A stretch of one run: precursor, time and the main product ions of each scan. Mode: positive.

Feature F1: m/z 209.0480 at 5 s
strong (>30%): 203.9382
medium (5-30%): 115.9700 92.0847

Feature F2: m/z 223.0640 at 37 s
strong (>30%): 223.0618
medium (5-30%): 217.9861 209.0114 207.0339 205.0492 199.9761 195.0652 193.0494 192.9811 189.1558 179.0179 177.0554 163.0390 149.0599 149.0227 135.0443 121.0647 116.9660 109.0289 95.0494 93.0707 93.0546 91.0577 73.0473

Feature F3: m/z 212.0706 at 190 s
strong (>30%): 184.0757 156.0808
medium (5-30%): 212.0705 129.0699

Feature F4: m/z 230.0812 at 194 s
strong (>30%): 184.0756 156.0807
medium (5-30%): 212.0704 129.0699

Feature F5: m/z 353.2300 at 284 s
strong (>30%): 353.2289 219.2694
medium (5-30%): 335.2191 303.3232
weak (<5%): 287.8087 140.8997 118.8723 116.9262 60.0390

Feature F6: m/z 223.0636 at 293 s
strong (>30%): 223.0628 185.0705 149.1147 149.0233 95.0858 91.0577 81.0704 73.0475
medium (5-30%): 172.9978 145.1037 110.0600 96.0351 88.9778 53.9351

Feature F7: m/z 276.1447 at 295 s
strong (>30%): 253.1284 227.0765 225.0975 199.0454 197.0660 171.0142 169.0348
medium (5-30%): 253.1581 235.1187 219.0558 219.0284 207.0867 183.0503 156.9990 155.0192
weak (<5%): 185.0311 118.8586

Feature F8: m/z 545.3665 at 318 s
strong (>30%): 545.3668
medium (5-30%): 503.3175 108.8872 90.8770
weak (<5%): 174.8967

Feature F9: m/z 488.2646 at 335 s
strong (>30%): 119.0858
medium (5-30%): 224.3756 203.6224 124.5860 89.4921 79.8532 74.0969 65.1306 59.7582

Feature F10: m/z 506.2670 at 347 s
strong (>30%): 74.0971
medium (5-30%): 119.0857 57.0706

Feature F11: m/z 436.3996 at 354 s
strong (>30%): 74.0970
medium (5-30%): 219.2268 57.0705

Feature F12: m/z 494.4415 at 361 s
strong (>30%): 218.1094 74.0971
medium (5-30%): 303.3255 57.0705

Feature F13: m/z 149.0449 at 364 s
strong (>30%): 149.0447 121.0288 91.0580 73.0471
medium (5-30%): 113.0753 89.9032 75.0269

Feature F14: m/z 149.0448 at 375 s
strong (>30%): 121.0284 93.3556 91.0578 79.1305 52.5547

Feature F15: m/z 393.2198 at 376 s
strong (>30%): 347.1880 329.1767 218.9918
medium (5-30%): 327.1613 325.1424 311.1664 309.1511 307.1334
weak (<5%): 352.1946 310.7307 303.3452 185.7925

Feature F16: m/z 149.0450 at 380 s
strong (>30%): 122.0711 91.0571

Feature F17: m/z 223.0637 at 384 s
strong (>30%): 223.0629 131.9116 130.1170 91.0574 90.8914

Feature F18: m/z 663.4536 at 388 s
strong (>30%): 551.3282 495.2655 439.2030 383.1404 327.0777
medium (5-30%): 607.3911 57.0706

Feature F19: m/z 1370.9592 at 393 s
strong (>30%): 607.3914 551.3278 496.2699 495.2660 439.2025 383.1411
medium (5-30%): 664.4555 663.4514 608.3959 552.3290 440.2055 384.1451 327.0792 247.1077
weak (<5%): 557.7700 97.0893

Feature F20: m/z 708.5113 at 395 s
strong (>30%): 607.3911 551.3284 495.2661 439.2031 383.1407
medium (5-30%): 663.4556 327.0775 57.0706

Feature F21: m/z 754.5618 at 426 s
strong (>30%): 119.0858 74.0971
medium (5-30%): 224.3319 57.0705

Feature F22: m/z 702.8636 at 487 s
strong (>30%): 226.9515 158.9644 90.9771
medium (5-30%): 362.9282
weak (<5%): 660.7921 119.0910

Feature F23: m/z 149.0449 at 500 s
strong (>30%): 149.0449 121.0288 93.0369 91.0579 73.0474
medium (5-30%): 131.9745 121.0383 108.9638 93.0546 75.0265 65.0393

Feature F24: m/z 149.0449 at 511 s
strong (>30%): 149.0452 121.0288 93.0368 91.0578 73.0472
medium (5-30%): 143.9272 131.9745 115.9700 107.9059 75.0267 72.9380 65.0390 55.0620

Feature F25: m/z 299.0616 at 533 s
strong (>30%): 299.0619
medium (5-30%): 285.0268 283.0285 281.0499
weak (<5%): 266.9983

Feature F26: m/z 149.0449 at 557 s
strong (>30%): 149.0449 121.0284 93.0372 91.0579 73.0475
medium (5-30%): 143.9264 121.0384 116.9661 115.9702 79.9490 75.0267 65.0397

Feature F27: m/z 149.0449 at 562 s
strong (>30%): 149.0447 121.0285 115.9701 93.0370 91.0578 73.0475
medium (5-30%): 143.9274 116.9668 107.9063 78.0129 75.0268

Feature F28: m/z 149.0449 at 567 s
strong (>30%): 149.0443 121.0286 93.0376 91.0578 73.0473
medium (5-30%): 116.9666 115.9704 93.0702 89.8777 75.0268

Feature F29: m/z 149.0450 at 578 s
strong (>30%): 149.0444 121.0286 93.0370 91.0579 75.0268 73.0475
medium (5-30%): 138.9861 115.9705

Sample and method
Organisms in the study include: Botrytis cinerea, Bacillus subtilis
Mass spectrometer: Q Exactive HF
Study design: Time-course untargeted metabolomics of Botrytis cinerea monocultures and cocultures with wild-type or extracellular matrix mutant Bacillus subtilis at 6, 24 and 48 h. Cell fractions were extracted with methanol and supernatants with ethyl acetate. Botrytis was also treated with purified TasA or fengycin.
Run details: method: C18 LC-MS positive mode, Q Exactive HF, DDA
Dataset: Botrytis-Bacillus - Interaction
MassIVE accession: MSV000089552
